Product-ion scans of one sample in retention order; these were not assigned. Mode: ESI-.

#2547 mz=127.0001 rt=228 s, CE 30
> 20 %: 79.981, 77.465, 112.831, 88.143, 74.141

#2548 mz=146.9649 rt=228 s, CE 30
> 20 %: 93.971, 83.754

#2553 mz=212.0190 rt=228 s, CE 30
> 20 %: 148.112, 146.096, 141.000, 92.049, 136.043
5–20 %: 156.011, 134.027

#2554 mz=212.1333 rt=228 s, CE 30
> 20 %: 148.112, 146.097, 92.049, 141.001, 156.011, 136.043
5–20 %: 134.027

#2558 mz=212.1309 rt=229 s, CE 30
> 20 %: 148.112, 146.097, 92.049, 141.001, 136.043, 156.011
≤ 5 %: 134.027

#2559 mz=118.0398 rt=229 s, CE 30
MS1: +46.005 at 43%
> 20 %: 118.040, 91.029
5–20 %: 100.925

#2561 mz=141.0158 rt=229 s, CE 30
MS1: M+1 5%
> 20 %: 141.019
5–20 %: 101.589

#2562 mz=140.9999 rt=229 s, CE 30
> 20 %: 82.920, 85.125

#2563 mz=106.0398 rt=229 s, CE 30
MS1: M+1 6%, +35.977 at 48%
> 20 %: 106.040
≤ 5 %: 100.705, 84.210

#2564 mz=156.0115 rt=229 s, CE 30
> 20 %: 156.012, 92.049
≤ 5 %: 79.980, 129.045, 115.920, 151.858

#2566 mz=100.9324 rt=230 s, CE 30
> 20 %: 100.932
≤ 5 %: 78.998

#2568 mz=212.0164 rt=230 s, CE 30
> 20 %: 148.112, 146.097, 92.049, 141.001
5–20 %: 136.043, 156.011

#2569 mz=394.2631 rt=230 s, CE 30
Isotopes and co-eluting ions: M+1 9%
> 20 %: 80.089, 307.140, 142.000, 118.987, 118.139

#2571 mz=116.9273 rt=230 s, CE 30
> 20 %: 116.927, 99.925
≤ 5 %: 90.009

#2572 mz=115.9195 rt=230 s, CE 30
> 20 %: 115.920, 89.013, 99.925

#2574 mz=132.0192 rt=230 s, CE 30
> 20 %: 77.013, 91.029, 71.877

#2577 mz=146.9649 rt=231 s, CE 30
> 20 %: 82.096

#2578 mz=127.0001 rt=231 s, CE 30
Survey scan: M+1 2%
> 20 %: 100.683, 124.034, 83.904

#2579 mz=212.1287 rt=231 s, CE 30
> 20 %: 148.112, 146.096, 141.000, 92.049, 156.012
5–20 %: 136.043

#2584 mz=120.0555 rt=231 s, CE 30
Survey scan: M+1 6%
> 20 %: 120.056
5–20 %: 114.984, 84.991

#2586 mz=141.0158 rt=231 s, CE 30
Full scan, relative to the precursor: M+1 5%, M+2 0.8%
> 20 %: 141.019, 82.441, 121.187, 106.001

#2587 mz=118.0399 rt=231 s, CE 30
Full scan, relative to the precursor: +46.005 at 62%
> 20 %: 118.040, 100.925, 91.029
5–20 %: 115.092

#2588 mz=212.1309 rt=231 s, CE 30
> 20 %: 148.112, 146.097, 141.000, 92.049, 156.012, 136.043
5–20 %: 212.134

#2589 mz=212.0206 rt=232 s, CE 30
> 20 %: 148.112, 146.097, 92.049, 141.000, 136.043, 156.011
5–20 %: 134.027

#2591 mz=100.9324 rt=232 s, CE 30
> 20 %: 100.932, 99.925

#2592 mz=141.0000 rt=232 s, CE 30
> 20 %: 85.068, 107.850

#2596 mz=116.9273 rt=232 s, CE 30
> 20 %: 116.927, 99.925
≤ 5 %: 90.008, 100.925

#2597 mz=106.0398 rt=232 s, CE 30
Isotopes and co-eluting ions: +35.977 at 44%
> 20 %: 106.040
≤ 5 %: 91.556, 78.819, 75.948, 83.103

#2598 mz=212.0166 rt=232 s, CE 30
> 20 %: 148.112, 146.097, 141.000, 92.049, 136.043
5–20 %: 156.011, 212.014

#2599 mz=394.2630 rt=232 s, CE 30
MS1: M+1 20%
> 20 %: 220.695, 251.405, 386.020, 140.575, 376.461, 96.243, 157.208

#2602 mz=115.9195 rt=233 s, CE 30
> 20 %: 115.920, 89.013, 99.924

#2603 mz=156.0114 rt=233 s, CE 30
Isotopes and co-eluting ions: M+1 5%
> 20 %: 156.012, 92.049
≤ 5 %: 129.045, 79.980

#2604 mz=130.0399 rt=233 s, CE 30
> 20 %: 130.040, 89.013
5–20 %: 70.837, 116.338

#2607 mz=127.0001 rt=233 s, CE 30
> 20 %: 77.386

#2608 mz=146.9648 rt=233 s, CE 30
> 20 %: 102.036, 118.975, 131.060, 80.000, 95.964, 103.059, 123.110, 95.984, 74.058, 82.940, 73.054

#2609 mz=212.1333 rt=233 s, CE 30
> 20 %: 148.112, 146.097, 92.049, 141.001, 136.043
5–20 %: 156.012, 134.027

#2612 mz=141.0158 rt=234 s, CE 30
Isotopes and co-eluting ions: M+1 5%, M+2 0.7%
> 20 %: 141.019, 90.390, 133.384, 110.013

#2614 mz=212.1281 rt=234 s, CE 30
> 20 %: 148.112, 146.096, 141.001, 92.049, 136.043, 156.011
5–20 %: 134.027

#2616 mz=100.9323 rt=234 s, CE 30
> 20 %: 100.932
≤ 5 %: 71.988

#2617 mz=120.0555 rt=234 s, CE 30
> 20 %: 120.056
5–20 %: 75.385

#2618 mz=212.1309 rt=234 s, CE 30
> 20 %: 148.112, 146.097, 92.049, 141.000, 136.043
5–20 %: 156.011

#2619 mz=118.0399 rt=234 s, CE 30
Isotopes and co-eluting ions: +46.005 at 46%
> 20 %: 118.040, 91.029, 100.925

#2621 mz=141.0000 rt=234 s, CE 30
> 20 %: 118.405, 72.319, 131.103

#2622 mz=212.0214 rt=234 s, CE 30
> 20 %: 148.112, 146.096, 141.001, 92.049, 156.012, 136.043

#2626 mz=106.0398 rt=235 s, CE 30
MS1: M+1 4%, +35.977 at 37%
> 20 %: 106.040
≤ 5 %: 79.029, 103.032, 82.907

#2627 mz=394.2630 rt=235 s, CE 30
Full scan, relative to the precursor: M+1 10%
> 20 %: 217.578, 151.196

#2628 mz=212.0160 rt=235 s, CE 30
> 20 %: 148.112, 146.096, 141.000, 92.049
5–20 %: 136.043, 156.012

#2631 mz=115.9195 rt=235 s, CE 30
> 20 %: 115.920, 89.013, 99.924
5–20 %: 113.062

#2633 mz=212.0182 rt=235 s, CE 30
> 20 %: 148.112, 146.097, 141.000, 92.049, 136.043
5–20 %: 156.012, 134.027

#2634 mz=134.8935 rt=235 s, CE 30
> 20 %: 134.894
≤ 5 %: 99.925

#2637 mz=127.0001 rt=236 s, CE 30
> 20 %: 73.740

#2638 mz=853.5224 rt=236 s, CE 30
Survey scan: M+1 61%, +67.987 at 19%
> 20 %: 281.249, 279.233, 771.519
5–20 %: 152.995
≤ 5 %: 279.197, 303.234, 78.958, 491.277

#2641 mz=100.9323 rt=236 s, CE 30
> 20 %: 100.932, 99.925

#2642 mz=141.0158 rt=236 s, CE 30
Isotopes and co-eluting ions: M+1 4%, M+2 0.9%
> 20 %: 141.019, 106.830, 99.816, 105.487, 81.246, 99.405

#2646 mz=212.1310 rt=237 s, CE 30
> 20 %: 148.112, 146.096, 141.000, 92.049, 156.012
5–20 %: 136.043, 212.135, 134.027

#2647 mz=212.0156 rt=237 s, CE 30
> 20 %: 148.112, 146.097, 141.000, 92.049, 136.043, 156.012

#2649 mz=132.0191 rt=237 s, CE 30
> 20 %: 77.013, 91.029, 83.019, 113.117, 105.085

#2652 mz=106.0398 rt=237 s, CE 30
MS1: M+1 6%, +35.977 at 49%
> 20 %: 106.040
≤ 5 %: 72.747, 98.621

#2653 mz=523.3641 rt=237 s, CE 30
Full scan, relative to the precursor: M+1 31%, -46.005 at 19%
> 20 %: 391.234, 217.950
5–20 %: 392.384, 142.036

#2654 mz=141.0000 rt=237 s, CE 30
> 20 %: 114.008, 78.789, 89.169

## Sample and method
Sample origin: Homo sapiens
Acquired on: Thermo Q Exactive HF hybrid Orbitrap
Run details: genotype: HADHA mutant; material: iPSC-derived cardiomyocytes; method: reversed phase C18, negative mode; mass range: lowmz; time: 6 days; treatment: fatty acid supplementation
Project: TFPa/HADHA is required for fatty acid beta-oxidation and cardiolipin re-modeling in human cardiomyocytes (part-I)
